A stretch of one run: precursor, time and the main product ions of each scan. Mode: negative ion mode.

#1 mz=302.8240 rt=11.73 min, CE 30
62.063 71
62.065 100
77.108 69
267.219 75
288.709 86

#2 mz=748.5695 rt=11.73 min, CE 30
108.994 28
145.162 32
152.995 37
253.217 48
254.221 33
255.233 70
278.916 30
302.817 59
302.839 100
688.551 38

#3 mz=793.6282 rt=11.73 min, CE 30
112.984 78
215.019 98
215.031 100
224.748 55
302.828 59
515.505 55
610.211 63
727.980 56

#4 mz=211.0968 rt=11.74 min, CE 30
62.082 60
71.935 53
112.985 100
146.916 57
178.155 56
185.064 70

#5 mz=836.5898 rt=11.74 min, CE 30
78.958 19
152.995 54
283.264 100
302.820 3
302.840 4
329.248 27
419.257 14
437.267 9
703.122 3

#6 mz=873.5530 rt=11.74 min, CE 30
62.088 22
69.076 20
71.937 18
199.216 18
225.765 17
226.270 22
284.788 23
302.832 100
411.660 20
419.898 18
427.691 19

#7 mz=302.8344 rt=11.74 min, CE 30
57.047 30
62.084 41
66.173 30
91.391 25
93.410 27
103.298 31
119.812 26
132.671 27
146.766 26
152.776 34
204.729 27
220.465 27
280.672 28
302.838 100

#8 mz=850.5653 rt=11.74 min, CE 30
71.937 28
147.932 22
197.209 32
252.028 31
297.363 26
302.828 100
327.037 26
439.951 24
452.096 23
502.260 27
539.901 26
596.370 26
653.665 26
701.640 33

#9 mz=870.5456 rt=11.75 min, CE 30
62.055 48
63.980 27
112.984 41
200.952 27
232.144 32
302.835 100
385.044 31
435.756 31

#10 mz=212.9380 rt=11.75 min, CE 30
166.994 4
168.989 100
194.111 3

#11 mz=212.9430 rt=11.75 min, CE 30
168.989 100

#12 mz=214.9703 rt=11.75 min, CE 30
79.961 100
83.992 91
190.934 91

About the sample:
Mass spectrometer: Thermo Q Exactive HF-X Orbitrap
Study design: Hep3B liver cells expressing wild type or I148M mutant PNPLA3 were grown with or without oleic acid to study effects on the cellular lipidome. The design crosses genotype with oleic acid supplementation, with three biological replicates and technical injections each.
Sample: run type: pooled QC; method: data-dependent MS2, negative mode; material: Hep3B Cells; chromatography: Reversed phase; Thermo Accucore C30 (150 x 2.1mm,2.6um)
Project: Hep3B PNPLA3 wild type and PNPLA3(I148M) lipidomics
